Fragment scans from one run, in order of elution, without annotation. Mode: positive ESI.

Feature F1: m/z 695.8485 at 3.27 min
215.141 45
244.090 40
245.096 26
252.139 27
323.204 35
342.127 19
351.196 21
357.178 58
358.162 18
366.131 23
393.178 20
413.166 29
414.190 20
514.260 33
549.253 18
567.274 23
574.804 33
613.338 25
668.344 24
674.352 51
694.307 18
695.849 100

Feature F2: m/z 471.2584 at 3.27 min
86.100 31
110.076 21
120.085 28
129.105 35
136.083 32
143.118 22
159.081 20
186.122 20
200.140 18
201.126 30
215.134 17
229.117 19
229.155 100
230.080 17
230.118 24
243.135 18
243.168 20
271.178 17
275.147 18
302.150 18
389.725 41
391.229 25

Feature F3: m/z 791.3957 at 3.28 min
173.093 10
233.097 9
251.102 8
268.128 6
286.140 5
286.177 19
287.181 4
329.216 4
338.138 4
357.212 15
358.213 9
399.175 5
417.193 8
435.188 100
436.192 28
437.191 15
506.225 17
619.303 5
620.283 5
642.351 4
755.363 4
791.396 31

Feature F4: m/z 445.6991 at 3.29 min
86.100 27
110.075 26
120.083 100
129.106 14
136.078 32
155.120 14
159.093 52
165.055 28
173.128 22
182.081 29
201.086 20
201.124 14
202.082 29
215.139 14
229.154 14
245.190 20
269.160 26
275.124 23
297.152 19
324.142 22
341.163 19
416.183 21

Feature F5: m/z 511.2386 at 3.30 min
110.072 16
115.089 13
120.083 51
127.088 15
129.104 25
136.078 100
137.085 17
155.083 23
166.089 21
171.073 22
189.089 25
201.122 17
216.095 18
217.081 33
226.118 15
229.118 13
229.158 25
244.092 13
251.109 19
266.188 12
278.125 12
295.162 22

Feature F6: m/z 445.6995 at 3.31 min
86.100 24
110.075 40
120.083 100
129.104 20
132.084 21
136.078 39
159.093 80
170.061 30
173.129 35
182.082 36
184.071 25
201.123 27
202.080 40
229.155 19
245.187 34
258.100 18
269.161 53
275.126 33
287.171 23
297.155 26
324.146 30
443.193 18

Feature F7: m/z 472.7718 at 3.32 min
86.102 15
102.061 14
120.085 14
129.103 35
136.078 45
143.118 12
197.129 14
201.128 17
215.140 15
229.115 16
229.156 100
230.079 18
231.166 15
243.123 16
243.169 18
246.141 16
263.141 13
317.692 13
389.724 15
410.238 14
439.264 24
471.251 16

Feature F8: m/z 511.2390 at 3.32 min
110.074 11
120.084 27
129.071 7
136.077 100
137.079 16
145.061 7
165.053 5
166.090 6
185.090 6
187.107 8
189.087 26
215.105 5
215.139 8
217.084 22
219.077 5
229.124 12
229.155 6
233.088 6
235.106 6
251.099 17
287.138 6
295.164 11

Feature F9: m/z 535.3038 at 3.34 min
84.084 9
86.102 7
102.059 7
124.089 20
129.105 100
136.078 19
147.078 7
229.149 8
243.132 7
247.145 13
264.172 9
274.150 12
292.163 15
389.725 20
420.221 10
422.206 8
439.266 25
471.255 7
476.767 9
491.263 12
526.797 7
535.303 63

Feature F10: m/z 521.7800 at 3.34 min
86.100 34
120.084 32
129.110 31
136.078 100
166.088 36
185.128 44
201.123 40
203.102 33
215.137 26
229.152 45
233.127 36
242.147 29
243.137 39
245.077 57
331.185 33
398.721 52
399.215 29
412.722 54
440.251 48
448.263 27
462.249 36
521.774 55

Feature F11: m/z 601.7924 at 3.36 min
102.061 15
132.105 21
159.093 16
185.092 17
197.128 15
203.103 100
229.155 84
230.160 18
242.150 15
243.173 19
244.091 28
288.079 16
340.185 16
350.171 33
358.139 15
370.209 16
388.093 16
397.211 31
465.222 15
468.267 15
471.160 16
599.336 68

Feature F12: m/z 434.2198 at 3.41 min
84.086 18
110.075 54
120.082 69
129.071 21
129.103 73
141.104 19
156.083 17
159.094 23
187.070 33
194.127 17
201.125 18
219.110 17
226.129 23
234.124 24
235.113 23
240.136 16
251.151 21
263.138 100
274.122 25
288.138 15
338.149 18
434.222 62

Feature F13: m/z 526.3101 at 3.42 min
86.099 8
120.083 13
129.103 20
150.062 8
157.138 9
187.109 100
188.111 7
201.129 10
229.120 17
229.152 7
230.114 8
246.128 8
249.120 9
263.140 7
266.123 7
268.166 10
300.151 8
313.180 8
357.171 7
413.222 7
415.217 23
479.060 7

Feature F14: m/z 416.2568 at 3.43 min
110.074 24
120.083 15
129.103 58
155.083 14
156.077 73
159.092 13
183.112 14
183.147 16
200.139 44
201.126 24
225.172 21
231.122 17
242.196 20
270.192 38
284.124 40
284.176 18
300.157 14
355.207 13
355.278 92
356.283 13
383.276 100
384.279 26

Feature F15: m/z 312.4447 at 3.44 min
86.100 22
110.074 57
112.089 25
120.083 38
129.104 34
140.083 15
141.067 17
155.082 21
156.078 89
157.110 51
159.077 17
183.151 32
187.069 37
225.170 66
231.124 28
242.197 100
253.179 14
270.192 64
272.156 18
284.121 20
284.170 15
300.155 19

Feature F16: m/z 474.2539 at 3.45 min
86.100 18
91.058 25
110.073 14
119.052 17
124.089 90
136.079 100
137.084 23
141.104 13
147.044 12
183.149 16
185.058 13
201.124 52
209.104 33
230.078 14
246.133 29
253.123 14
263.117 17
281.124 23
338.142 17
394.207 14
439.267 14
451.226 14

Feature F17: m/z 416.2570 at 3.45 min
86.100 23
110.074 36
120.082 16
129.105 47
155.081 14
156.079 100
157.110 30
159.094 13
188.072 25
200.139 30
201.123 31
225.172 15
242.196 17
270.191 33
284.123 35
284.171 21
300.158 19
355.283 66
356.284 14
376.210 12
383.275 61
397.207 12

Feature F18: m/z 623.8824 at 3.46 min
129.107 17
136.074 7
156.077 17
166.087 8
201.125 9
229.115 7
229.148 10
257.150 6
263.134 6
277.116 6
332.158 6
341.187 6
357.167 7
446.238 7
458.224 7
621.299 8
621.321 8
621.366 7
622.027 100
622.291 14
622.347 14
623.883 73

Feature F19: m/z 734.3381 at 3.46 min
175.111 13
189.126 10
332.129 13
383.189 17
415.233 10
417.228 12
510.186 12
514.276 16
517.300 10
550.320 16
565.945 10
574.314 12
647.652 10
712.389 12
715.366 10
730.400 20
730.751 11
730.901 25
731.348 11
731.404 33
732.379 29
734.334 100

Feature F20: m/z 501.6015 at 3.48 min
110.073 33
129.103 41
136.079 62
169.136 41
173.093 32
197.130 49
201.123 52
227.101 31
229.119 39
229.155 43
241.084 31
243.134 32
258.109 100
259.095 43
328.226 59
331.169 33
356.137 32
410.708 35
454.256 34
465.208 29
479.229 33
493.210 27

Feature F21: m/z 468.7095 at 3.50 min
119.052 9
120.083 8
124.090 12
129.104 15
136.078 100
147.047 11
159.092 12
170.060 13
183.149 12
209.100 11
233.127 11
246.134 14
281.125 13
317.191 18
331.189 11
338.145 11
389.725 56
390.227 22
398.718 13
422.203 9
439.266 21
451.227 16

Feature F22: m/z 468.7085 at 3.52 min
124.090 28
129.104 76
130.068 14
132.082 24
136.078 94
159.093 100
170.060 81
183.149 14
190.071 45
240.134 33
246.134 30
260.195 32
281.122 17
317.190 29
389.721 40
390.223 16
394.211 15
400.115 15
439.267 26
451.228 18
460.197 30
460.697 18

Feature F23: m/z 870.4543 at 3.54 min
270.109 16
285.157 18
287.134 10
359.224 16
398.165 51
462.199 15
469.249 11
497.236 30
610.325 10
612.301 13
626.275 10
628.333 100
629.328 42
640.290 38
711.358 18
721.341 17
722.346 13
739.365 39
741.360 12
866.461 10
868.452 14
870.460 72

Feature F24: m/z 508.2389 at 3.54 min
84.049 21
86.100 27
101.075 25
110.074 40
120.082 53
136.075 51
157.060 39
159.095 20
160.095 17
167.088 16
173.125 16
184.072 62
184.113 26
185.055 43
185.097 19
200.073 17
201.124 23
202.085 100
223.114 17
229.124 23
230.076 66
270.115 17

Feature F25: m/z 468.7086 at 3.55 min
86.099 31
129.103 44
130.067 32
132.083 25
136.078 43
143.077 15
159.092 100
170.062 52
183.152 24
197.128 16
215.138 61
240.134 32
243.169 18
257.094 19
259.112 23
260.197 15
261.091 18
281.126 18
285.086 18
389.721 22
460.194 50
460.695 22

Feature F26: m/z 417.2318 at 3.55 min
120.083 24
129.107 29
132.103 32
133.087 10
156.077 14
156.105 26
173.127 15
183.111 13
185.106 12
187.111 11
187.134 14
194.093 13
199.074 14
201.123 100
225.173 11
229.116 15
242.138 12
252.100 13
282.146 10
295.049 10
318.657 11
327.157 10

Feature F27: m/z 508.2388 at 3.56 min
86.101 25
103.055 12
110.075 18
120.082 31
129.104 24
136.076 20
157.064 16
159.092 57
166.086 14
170.061 18
184.072 46
185.057 38
199.110 14
201.124 26
202.083 100
212.062 12
213.163 11
216.132 11
229.122 12
230.077 51
238.121 17
284.121 13

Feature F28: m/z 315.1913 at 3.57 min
84.086 5
86.100 6
103.059 7
112.091 9
113.073 8
115.088 5
116.073 10
120.083 100
159.093 11
185.108 16
188.074 21
195.111 12
212.142 7
215.119 6
217.131 7
237.136 25
238.132 5
254.161 36
255.159 7
259.156 16
282.156 5
305.158 8

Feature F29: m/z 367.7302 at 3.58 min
86.100 39
110.074 17
120.082 25
129.104 16
132.102 12
136.073 15
147.116 14
155.120 12
157.134 52
162.104 21
166.062 16
173.129 18
186.123 14
200.140 14
209.105 21
235.119 100
236.126 23
242.195 24
270.191 13
304.169 12
306.155 30
355.280 17

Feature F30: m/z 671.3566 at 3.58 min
136.077 16
187.144 23
199.109 32
201.122 14
215.138 12
217.086 13
227.103 100
228.101 10
228.129 10
229.121 20
245.073 11
326.169 58
327.171 16
328.176 10
358.160 13
441.197 13
443.247 47
444.250 26
445.254 13
455.217 21
520.247 13
554.280 12

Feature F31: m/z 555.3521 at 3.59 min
86.101 10
120.085 5
129.103 16
130.089 8
147.114 8
165.054 3
200.140 5
218.149 14
229.155 9
235.095 3
243.137 3
259.149 6
295.165 5
325.150 4
331.236 6
383.277 3
390.243 5
438.226 4
496.356 6
517.312 3
553.299 8
555.354 100

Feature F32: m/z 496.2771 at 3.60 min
86.099 35
102.056 38
120.083 100
136.076 30
143.120 37
173.056 88
173.087 25
188.070 26
189.088 69
201.088 24
201.127 87
215.138 41
217.081 93
229.114 42
229.153 33
233.151 59
251.097 26
265.151 25
279.173 36
302.095 43
364.155 30
496.275 30

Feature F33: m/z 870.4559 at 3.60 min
213.087 8
231.171 7
287.131 12
398.168 30
399.170 12
497.232 25
511.244 7
611.318 7
612.301 7
622.281 14
628.329 100
629.330 44
630.335 7
640.295 27
641.297 11
711.360 11
721.348 16
722.345 12
739.362 42
740.357 10
852.457 7
870.454 88

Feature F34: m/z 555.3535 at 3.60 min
86.099 3
129.106 6
130.088 3
136.077 2
147.114 8
155.082 2
171.112 3
197.127 2
201.122 3
215.138 3
218.151 11
229.125 2
229.154 5
258.143 3
284.122 8
331.234 5
371.236 3
422.238 2
496.355 8
546.841 2
553.302 3
555.352 100

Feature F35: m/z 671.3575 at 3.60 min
118.087 4
183.110 5
187.142 7
199.108 29
201.123 7
202.125 6
217.156 8
227.103 100
228.109 5
229.118 12
231.105 4
326.170 39
327.169 7
328.188 5
397.241 5
425.232 4
441.195 4
443.249 82
444.246 10
455.215 8
487.254 5
554.283 8

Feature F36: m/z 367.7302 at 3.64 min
86.099 19
110.074 25
116.110 5
120.083 5
129.103 5
138.068 7
157.134 36
158.141 4
162.101 6
166.062 19
173.131 4
181.109 13
185.128 6
207.123 24
209.102 16
219.088 7
235.119 100
236.121 16
304.174 5
306.155 22
322.187 6
350.181 5

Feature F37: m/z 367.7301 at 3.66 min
86.100 14
110.074 20
136.087 3
157.135 25
162.103 6
166.062 19
173.128 3
181.109 9
185.129 3
207.125 17
208.127 3
209.102 16
210.108 3
219.088 3
235.119 100
236.121 11
237.098 3
304.174 6
306.156 18
307.158 3
322.187 4
350.179 2

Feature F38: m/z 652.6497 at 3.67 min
136.075 19
145.063 22
202.082 37
257.125 17
267.115 26
285.121 32
303.127 70
368.155 24
386.163 42
602.619 20
629.334 88
629.833 100
630.337 34
640.312 49
640.638 38
640.977 19
641.317 21
646.311 47
646.645 48
646.982 41
647.310 22
652.652 63

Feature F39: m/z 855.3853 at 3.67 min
167.131 6
239.104 14
293.108 7
350.136 15
368.145 15
503.248 9
504.256 6
513.196 9
531.208 34
532.220 8
629.374 7
736.349 10
736.831 29
737.336 8
741.345 32
742.351 20
764.848 19
834.591 6
851.459 6
852.420 7
852.606 6
855.380 100

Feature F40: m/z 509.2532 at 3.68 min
120.084 97
136.079 12
141.105 12
155.088 18
157.134 12
185.054 17
201.125 23
203.102 57
212.151 12
216.104 14
229.120 16
231.059 18
231.097 100
232.107 14
264.136 13
279.168 98
280.177 24
281.113 19
316.146 11
343.159 26
344.141 16
378.165 21

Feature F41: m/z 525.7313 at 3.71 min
86.099 27
120.084 94
129.105 100
130.069 47
132.104 31
136.080 38
159.093 72
166.088 26
187.108 28
199.087 31
201.123 53
217.082 65
222.093 26
240.134 56
243.137 28
245.078 55
260.195 28
263.140 26
273.135 98
274.135 29
279.173 35
525.729 39

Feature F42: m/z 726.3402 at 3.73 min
86.099 7
129.103 10
187.140 7
226.112 6
243.171 6
244.127 8
261.148 5
277.157 5
294.184 7
368.154 8
387.183 5
499.204 6
517.211 7
535.218 6
605.321 6
670.285 5
680.262 6
698.278 9
717.342 5
723.354 10
724.360 10
726.336 100

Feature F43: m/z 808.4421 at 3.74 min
86.105 4
230.132 4
284.156 5
294.188 4
322.202 4
442.258 4
481.296 5
483.206 4
527.274 4
545.923 4
605.169 4
633.329 4
636.376 4
638.757 5
642.342 7
722.425 4
747.039 4
785.920 4
805.417 5
806.396 11
806.942 4
808.437 100

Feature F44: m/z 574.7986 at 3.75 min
120.084 32
129.066 15
166.086 29
197.128 13
205.097 28
227.081 14
279.165 15
336.139 14
355.176 13
356.122 15
370.168 15
406.234 36
406.742 24
420.235 16
427.177 13
470.303 14
478.262 30
502.772 100
503.283 25
503.776 23
572.274 26
574.800 19

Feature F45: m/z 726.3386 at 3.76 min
129.104 12
213.159 2
240.134 2
244.124 2
258.145 2
294.181 4
295.181 2
355.160 3
373.177 2
423.220 2
517.211 3
535.216 2
652.312 2
680.265 3
698.273 6
699.282 3
717.346 2
717.834 3
718.336 2
723.364 3
724.367 3
726.337 100

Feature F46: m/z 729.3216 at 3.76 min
129.104 11
226.117 5
229.152 3
244.131 4
294.180 8
373.174 3
423.228 3
517.209 5
535.218 4
680.274 3
698.287 10
699.287 3
700.287 3
717.340 3
726.337 100
726.837 63
727.339 45
729.323 2

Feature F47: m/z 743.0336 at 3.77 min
147.077 14
183.149 9
244.130 100
261.127 17
354.178 11
372.186 10
389.179 21
429.220 10
435.230 10
443.221 9
459.243 17
498.746 11
542.271 9
547.273 19
614.291 23
632.301 11
642.328 24
669.353 10
685.340 9
728.349 9
741.348 23
741.406 12

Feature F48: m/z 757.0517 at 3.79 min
185.164 48
187.112 41
213.159 30
217.138 25
245.140 30
316.153 29
448.219 47
458.257 25
480.276 23
520.465 23
585.280 37
586.320 24
624.356 31
636.338 23
645.699 27
686.835 23
736.039 29
753.542 25
754.889 23
755.411 100
755.464 32
757.043 58

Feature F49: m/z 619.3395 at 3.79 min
104.056 45
120.085 51
129.105 100
136.074 50
159.096 40
173.131 45
185.097 90
199.104 33
217.135 39
229.119 48
230.079 65
245.133 44
263.141 37
298.183 41
302.106 43
332.164 89
340.155 38
345.149 39
378.176 39
416.248 35
428.239 37
619.336 34

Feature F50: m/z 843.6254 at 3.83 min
267.133 2
388.100 7
440.260 2
473.177 3
493.257 2
501.181 12
502.179 4
503.194 2
572.219 17
573.223 6
643.251 15
644.263 6
669.332 2
679.698 2
689.514 2
756.337 3
774.362 4
775.353 2
839.349 3
839.959 2
841.368 2
843.628 100

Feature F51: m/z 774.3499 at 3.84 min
86.099 7
227.109 14
231.061 26
273.071 19
274.071 12
326.173 17
388.096 100
389.100 20
426.236 7
455.177 9
473.185 44
474.188 9
501.180 91
502.185 18
503.185 7
542.314 11
555.281 10
572.217 64
573.223 18
643.257 16
644.259 9
771.487 7

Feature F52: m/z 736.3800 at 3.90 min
167.085 17
175.109 59
213.162 21
280.171 29
427.714 17
472.272 98
473.279 23
583.781 46
584.283 39
593.288 20
619.347 25
635.328 29
640.319 68
640.828 29
649.339 24
649.838 38
650.336 18
675.494 22
698.865 65
699.370 40
699.861 21
736.386 100

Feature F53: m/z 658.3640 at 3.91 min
201.131 15
215.139 100
226.153 14
229.118 13
229.154 27
243.133 58
299.168 12
316.183 17
338.199 14
356.220 24
413.212 22
430.234 29
431.250 14
439.250 28
448.254 64
450.270 12
456.242 12
457.260 44
537.802 17
544.314 12
655.661 14
658.367 46

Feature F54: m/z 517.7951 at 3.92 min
102.057 46
120.084 75
121.088 15
155.080 10
173.129 100
177.103 22
201.087 79
201.123 61
205.096 13
219.098 17
259.093 25
259.201 14
277.121 14
300.189 11
334.138 12
370.243 24
371.248 12
398.238 13
473.271 15
473.775 14
499.310 10
500.339 15

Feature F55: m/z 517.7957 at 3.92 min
84.087 16
86.101 28
102.058 17
120.085 63
129.105 16
132.108 13
173.129 89
174.137 15
185.130 12
201.087 100
201.126 38
205.095 24
215.135 15
219.100 19
277.118 23
279.168 20
334.142 17
361.222 16
389.223 15
399.164 12
470.326 12
499.322 22

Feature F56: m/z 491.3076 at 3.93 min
86.099 81
120.082 45
132.103 20
167.083 25
173.125 19
175.112 22
203.138 86
214.119 21
215.108 30
215.139 33
231.095 22
243.133 21
256.122 19
263.142 32
284.124 100
326.674 19
383.277 62
390.241 18
397.203 34
404.179 19
468.364 63
486.247 26

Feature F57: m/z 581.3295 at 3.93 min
86.103 15
129.103 24
166.087 12
186.126 20
215.137 12
226.118 27
233.148 35
263.140 13
270.106 12
300.152 12
325.184 13
438.165 13
509.226 12
531.618 12
532.262 14
537.954 14
546.603 11
556.780 15
557.303 13
579.263 11
579.749 14
581.326 100

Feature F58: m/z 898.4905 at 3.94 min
243.131 10
410.227 10
438.239 29
439.236 11
510.272 17
619.832 10
654.294 16
655.305 13
754.426 17
767.386 21
768.417 12
843.366 19
843.903 19
845.044 10
858.888 12
872.653 13
872.893 11
880.478 15
890.636 9
895.446 13
895.529 10
898.483 100

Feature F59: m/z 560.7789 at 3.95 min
132.105 23
136.077 25
166.084 27
171.114 23
173.130 29
201.124 34
217.130 26
223.107 100
229.114 27
231.173 31
243.130 23
251.101 96
287.132 55
302.135 55
332.158 30
380.142 86
381.146 28
398.169 63
415.252 46
417.255 27
445.239 26
493.224 31

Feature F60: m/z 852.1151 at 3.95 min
215.139 18
819.611 11
834.354 13
843.128 22
843.398 21
843.625 25
843.883 37
844.131 16
844.366 18
844.421 15
845.982 13
846.357 13
848.885 14
848.957 23
849.102 13
849.373 21
849.443 25
849.847 17
849.922 18
850.458 17
850.615 11
852.127 100

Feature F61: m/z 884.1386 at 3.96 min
398.167 15
497.227 17
622.262 16
640.286 23
642.342 100
643.343 19
658.505 17
721.342 25
739.361 68
740.368 26
843.632 17
843.873 20
854.128 16
859.177 15
880.419 22
880.608 18
881.135 15
881.365 20
881.617 76
881.874 33
882.115 22
884.146 53

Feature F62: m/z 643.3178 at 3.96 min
115.088 13
120.086 14
132.083 9
159.092 53
170.064 12
188.068 15
197.128 9
205.098 17
217.081 13
235.099 17
281.122 14
283.142 18
309.119 17
318.180 32
326.143 100
394.212 26
396.226 10
403.165 11
411.232 10
422.210 10
439.233 11
627.277 13

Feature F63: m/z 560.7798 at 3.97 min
121.087 16
132.104 31
159.096 21
215.137 22
223.108 100
231.171 38
243.139 17
244.094 30
251.104 80
263.140 27
269.130 17
270.107 15
274.121 16
287.134 63
370.173 18
380.145 80
381.148 24
398.164 98
469.237 20
480.219 16
493.226 19
497.242 45

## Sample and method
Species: Homo sapiens
MS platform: maXis
Sample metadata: method: Bruker maXis Impact II, C18 reversed-phase LC-MS/MS; material: sputum; extract: ethyl acetate and methanol; clinical group: cystic fibrosis
Study: Longitudinal CF Sputum Samples
